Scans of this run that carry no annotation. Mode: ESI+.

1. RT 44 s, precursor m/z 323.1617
trace, <5%: 206.0469, 208.1345. minor, 5-20%: 132.0209, 156.0424, 160.0363, 176.0102, 185.9609. major, 20-50%: 118.0868, 140.0687. dominant, >50%: 323.1609.

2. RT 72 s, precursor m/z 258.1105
minor, 5-20%: 86.0972, 125.0002, 184.0737, 258.1105. dominant, >50%: 104.1076.

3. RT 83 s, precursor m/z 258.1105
minor, 5-20%: 86.0972, 125.0003, 184.0737, 258.1106. dominant, >50%: 104.1076.

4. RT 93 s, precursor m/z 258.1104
minor, 5-20%: 86.0970, 125.0000, 184.0738, 258.1103. dominant, >50%: 104.1076.

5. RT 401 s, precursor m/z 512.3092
minor, 5-20%: 124.9380. major, 20-50%: 167.9800, 512.3097. dominant, >50%: 451.2566.

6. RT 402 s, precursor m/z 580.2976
trace, <5%: 124.9384. major, 20-50%: 167.9800. dominant, >50%: 451.2566, 512.3091.

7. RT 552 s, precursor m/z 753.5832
minor, 5-20%: 85.1022, 120.9668, 164.0090, 307.9558. major, 20-50%: 86.0972, 146.9821, 612.5447, 753.5899. dominant, >50%: 570.5228, 694.5161.

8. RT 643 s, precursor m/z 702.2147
major, 20-50%: 91.0581, 167.0558, 223.0639, 225.0435, 371.1009, 429.0897. dominant, >50%: 285.0104, 299.0623, 355.0706, 359.0291.

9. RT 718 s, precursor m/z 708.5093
trace, <5%: 234.2220. minor, 5-20%: 327.0789, 496.2703, 497.2765. major, 20-50%: 383.1410, 663.4538. dominant, >50%: 439.2033, 495.2671, 551.3295, 607.3918.

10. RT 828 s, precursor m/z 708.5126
trace, <5%: 381.0947, 536.4543. minor, 5-20%: 307.9499, 327.0796. major, 20-50%: 383.1425, 663.4561. dominant, >50%: 439.2044, 495.2663, 551.3306, 607.3923.

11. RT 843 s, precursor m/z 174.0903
minor, 5-20%: 91.9041, 96.9724, 125.9864, 132.9305, 133.0761, 150.9412, 158.9722. major, 20-50%: 112.9672, 140.9621. dominant, >50%: 84.9604.

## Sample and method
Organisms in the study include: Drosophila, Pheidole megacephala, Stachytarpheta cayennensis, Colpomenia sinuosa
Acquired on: Q Exactive
Material: insect
Latitude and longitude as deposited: 21.63 N, 158.05 W
Extract: methanol-water (4:1)
Method: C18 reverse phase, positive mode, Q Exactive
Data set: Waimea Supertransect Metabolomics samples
